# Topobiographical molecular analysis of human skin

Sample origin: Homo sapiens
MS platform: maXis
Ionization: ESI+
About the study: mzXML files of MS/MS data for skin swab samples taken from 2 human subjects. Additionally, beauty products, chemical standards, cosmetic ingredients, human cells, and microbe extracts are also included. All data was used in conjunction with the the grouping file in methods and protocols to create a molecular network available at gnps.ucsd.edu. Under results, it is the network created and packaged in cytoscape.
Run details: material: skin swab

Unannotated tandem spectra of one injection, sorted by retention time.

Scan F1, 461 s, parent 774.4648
[659.4714,94]
[673.5274,77]
[674.5369,43]
[677.4798,999]
[678.4841,457]
[679.4824,72]

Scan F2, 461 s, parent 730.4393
[259.0859,53]
[615.4415,84]
[630.5056,58]
[633.4527,999]
[634.4589,387]
[635.4652,140]

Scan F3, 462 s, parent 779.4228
[135.1198,55]
[223.0783,55]
[239.0808,77]
[287.1450,69]
[391.2771,63]
[435.3051,49]
[483.3690,102]
[659.4700,449]
[660.4737,152]
[661.4729,51]
[677.4739,93]
[678.4890,268]
[679.4825,175]
[680.5034,63]
[699.5150,83]
[699.8406,53]
[700.5251,55]
[779.4207,999]

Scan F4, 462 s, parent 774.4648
[337.1055,70]
[367.2853,40]
[596.5103,69]
[677.4797,999]
[678.4823,631]
[679.4814,83]

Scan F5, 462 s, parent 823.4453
[140.9481,76]
[163.1066,76]
[179.1407,76]
[234.1473,104]
[249.0739,82]
[314.1635,82]
[366.1460,79]
[477.3193,100]
[478.1537,91]
[569.9885,82]
[592.3542,88]
[703.5017,457]
[704.5087,122]
[722.5173,271]
[723.5194,192]
[735.3825,79]
[743.5502,100]
[823.4460,999]

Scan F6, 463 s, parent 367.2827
[115.0790,36]
[365.1356,739]
[365.2941,39]
[367.2814,999]

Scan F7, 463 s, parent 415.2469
[149.0596,64]
[177.1636,69]
[187.1432,66]
[197.0694,61]
[224.1340,61]
[237.1265,61]
[255.1643,64]
[263.2184,61]
[273.0215,61]
[281.2271,66]
[362.2226,66]
[377.2650,87]
[395.3747,66]
[396.4173,66]
[399.3266,107]
[412.3762,90]
[413.3101,90]
[415.2465,999]

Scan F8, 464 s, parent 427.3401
[108.0429,53]
[120.0814,56]
[129.0596,58]
[149.1300,66]
[159.1014,68]
[163.1092,61]
[166.0903,63]
[175.1499,53]
[205.1933,53]
[231.0361,53]
[269.2203,58]
[270.8148,66]
[283.2588,58]
[287.0927,61]
[345.3228,58]
[368.2456,56]
[407.3351,58]
[427.3393,999]

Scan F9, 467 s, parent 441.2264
[91.0503,34]
[97.0672,30]
[135.1135,34]
[137.1316,31]
[141.0911,38]
[147.0802,35]
[157.0845,73]
[167.0689,33]
[175.1091,37]
[175.1497,30]
[205.1560,33]
[216.1639,31]
[239.1575,35]
[313.2757,37]
[409.3395,43]
[438.3297,40]
[439.3392,234]
[441.2241,999]

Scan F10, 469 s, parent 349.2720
[119.0859,75]
[122.0926,70]
[123.0788,61]
[165.1240,70]
[184.2087,64]
[215.1405,61]
[239.1885,64]
[290.2277,75]
[305.2475,61]
[329.2991,61]
[349.2727,999]

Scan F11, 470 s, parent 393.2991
[113.0983,53]
[115.0564,47]
[145.1033,49]
[149.1300,45]
[157.1186,47]
[163.0253,47]
[163.2005,57]
[187.1485,74]
[214.1704,47]
[226.0551,49]
[227.1972,78]
[241.2070,55]
[251.0391,45]
[285.2661,47]
[327.2369,47]
[378.3143,55]
[391.2802,826]
[393.2957,999]

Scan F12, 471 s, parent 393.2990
[99.0768,27]
[107.0827,17]
[115.0776,19]
[117.0699,17]
[135.1174,17]
[141.1157,17]
[162.8501,17]
[241.2038,17]
[245.2288,19]
[251.0500,19]
[253.2365,19]
[309.2074,17]
[327.2186,29]
[351.2486,24]
[351.2827,28]
[359.2224,17]
[391.2816,273]
[393.2981,999]

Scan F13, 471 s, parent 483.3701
[133.0928,65]
[141.1133,86]
[189.1091,60]
[211.1324,98]
[227.1262,105]
[228.1375,100]
[239.1482,86]
[239.2334,74]
[263.2357,67]
[311.2605,67]
[435.3772,100]
[436.3746,81]
[443.3151,58]
[480.3481,81]
[480.3928,77]
[481.2941,114]
[481.3636,546]
[483.3673,999]

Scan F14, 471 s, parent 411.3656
[95.0823,34]
[105.0689,51]
[107.0826,34]
[121.1047,42]
[139.0049,39]
[143.0130,34]
[145.0994,33]
[189.0079,43]
[327.1791,105]
[329.1779,51]
[330.1771,33]
[345.1942,44]
[363.2021,57]
[365.1992,52]
[368.2170,41]
[381.2037,86]
[394.3295,42]
[411.3618,999]

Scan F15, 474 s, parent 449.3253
[125.0945,76]
[135.1221,73]
[137.0962,70]
[141.0945,79]
[147.1261,79]
[159.9753,70]
[168.0110,70]
[177.0860,107]
[209.0737,70]
[214.1209,76]
[303.2327,73]
[364.1815,85]
[386.2128,117]
[403.2597,73]
[430.0936,104]
[433.2180,145]
[433.3625,73]
[449.3234,999]

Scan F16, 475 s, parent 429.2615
[97.0664,36]
[133.1049,40]
[139.0768,43]
[157.0855,46]
[159.1218,36]
[165.1290,61]
[183.1394,98]
[201.1607,35]
[222.1586,59]
[273.2316,36]
[297.2601,59]
[365.1460,40]
[395.3712,190]
[411.3536,56]
[413.3773,307]
[414.3853,95]
[427.3529,52]
[429.2600,999]

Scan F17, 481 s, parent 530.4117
[93.0650,92]
[107.9664,84]
[143.0698,95]
[193.1254,81]
[207.1031,84]
[227.1347,165]
[289.2731,81]
[321.2571,92]
[323.2470,81]
[327.2922,125]
[339.1098,88]
[341.2993,92]
[432.2777,84]
[493.3911,84]
[497.3891,187]
[505.0398,81]
[528.3705,114]
[530.4079,999]

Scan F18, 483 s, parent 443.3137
[149.0606,41]
[425.3423,49]
[441.2630,47]
[441.3545,999]
[443.3132,93]

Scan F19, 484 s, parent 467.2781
[136.9937,18]
[142.9998,15]
[155.1116,14]
[166.8429,15]
[177.0840,23]
[209.0862,17]
[261.1286,15]
[261.1928,17]
[297.1757,17]
[325.2721,15]
[381.3291,15]
[430.3698,15]
[450.3922,17]
[452.4467,15]
[464.3869,16]
[465.2971,20]
[465.3569,25]
[467.2768,999]

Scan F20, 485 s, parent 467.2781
[105.0341,30]
[117.0678,27]
[147.0875,25]
[149.0608,42]
[155.1111,29]
[177.0931,78]
[178.0936,27]
[202.0042,25]
[281.8807,23]
[285.2425,23]
[329.1799,24]
[422.3602,24]
[425.2126,23]
[425.3825,24]
[449.3897,23]
[458.7323,26]
[465.3584,55]
[467.2777,999]

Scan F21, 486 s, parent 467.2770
[105.0362,73]
[113.0636,92]
[125.0566,83]
[133.0773,70]
[137.0939,80]
[149.0595,70]
[179.1008,80]
[181.1235,83]
[196.1046,83]
[209.0803,251]
[209.1168,73]
[209.9026,73]
[227.0996,86]
[450.4020,86]
[451.4044,76]
[464.3351,95]
[465.3539,207]
[467.2752,999]

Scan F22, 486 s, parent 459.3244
[125.0633,82]
[141.0921,114]
[149.0596,190]
[189.7963,79]
[219.1665,76]
[235.2409,73]
[239.1208,76]
[264.2612,85]
[279.2340,171]
[281.2484,107]
[309.2848,76]
[325.2701,155]
[399.3362,73]
[411.3588,76]
[427.3160,76]
[429.2835,101]
[457.3537,133]
[459.3238,999]

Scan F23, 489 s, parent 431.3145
[87.0335,50]
[119.0859,48]
[147.0538,50]
[149.0588,182]
[150.0614,50]
[162.9492,66]
[227.1776,57]
[233.1899,61]
[267.2296,168]
[295.1481,55]
[303.2948,50]
[353.1744,50]
[391.2161,132]
[392.2041,52]
[396.3735,84]
[413.3445,80]
[429.2960,125]
[431.3140,999]

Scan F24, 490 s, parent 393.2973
[119.0893,63]
[123.0796,39]
[128.9827,35]
[131.0818,60]
[146.1052,41]
[147.1218,35]
[149.0206,35]
[150.0248,41]
[157.0911,50]
[210.9986,38]
[259.0858,35]
[276.2836,41]
[325.2664,42]
[330.2486,35]
[331.2571,52]
[350.2692,41]
[391.3318,53]
[393.2986,999]

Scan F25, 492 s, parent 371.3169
[107.0715,67]
[107.0875,59]
[108.0903,41]
[117.0914,43]
[133.0864,45]
[135.1166,64]
[145.1198,64]
[163.1326,107]
[191.1780,60]
[209.1882,48]
[253.1098,43]
[253.2160,999]
[254.2194,195]
[281.2460,45]
[290.2816,57]
[369.4320,71]

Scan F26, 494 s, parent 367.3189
[243.0985,50]
[365.1353,999]
[365.3023,130]
[367.3180,719]

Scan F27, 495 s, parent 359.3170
[105.0340,552]
[106.0373,46]
[109.1016,48]
[135.1013,52]
[163.0751,999]
[163.1316,46]
[164.0769,135]
[181.1557,44]
[221.1550,57]
[241.2160,423]
[242.2214,179]
[243.0696,48]
[243.2216,46]
[307.2414,50]
[313.1141,48]
[339.3296,41]
[357.1578,46]

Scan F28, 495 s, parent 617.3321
[142.9389,109]
[144.0743,23]
[151.0357,37]
[193.0447,31]
[239.0849,45]
[243.1184,25]
[253.2127,25]
[281.2464,37]
[309.1299,49]
[469.3788,28]
[493.3496,25]
[497.3766,84]
[498.3881,81]
[513.3772,56]
[537.3772,30]
[606.9382,40]
[607.9419,24]
[617.3313,999]

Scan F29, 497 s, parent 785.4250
[253.1922,78]
[254.2247,85]
[294.7197,78]
[306.1443,78]
[365.0281,81]
[365.1337,999]
[366.1420,366]
[367.1383,152]
[371.3694,85]
[405.2939,81]
[439.3451,89]
[443.2755,533]
[444.2790,292]
[445.2811,89]
[476.3378,89]
[478.7755,92]
[506.2336,85]
[686.5067,81]

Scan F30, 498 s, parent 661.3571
[142.9388,48]
[175.1313,25]
[177.0628,25]
[229.1748,26]
[239.0868,37]
[265.0958,36]
[269.2419,45]
[309.1306,35]
[359.2160,26]
[395.1509,26]
[404.3463,28]
[541.4048,209]
[542.4032,84]
[557.3972,26]
[581.4013,47]
[659.4313,34]
[659.4802,34]
[661.3565,999]
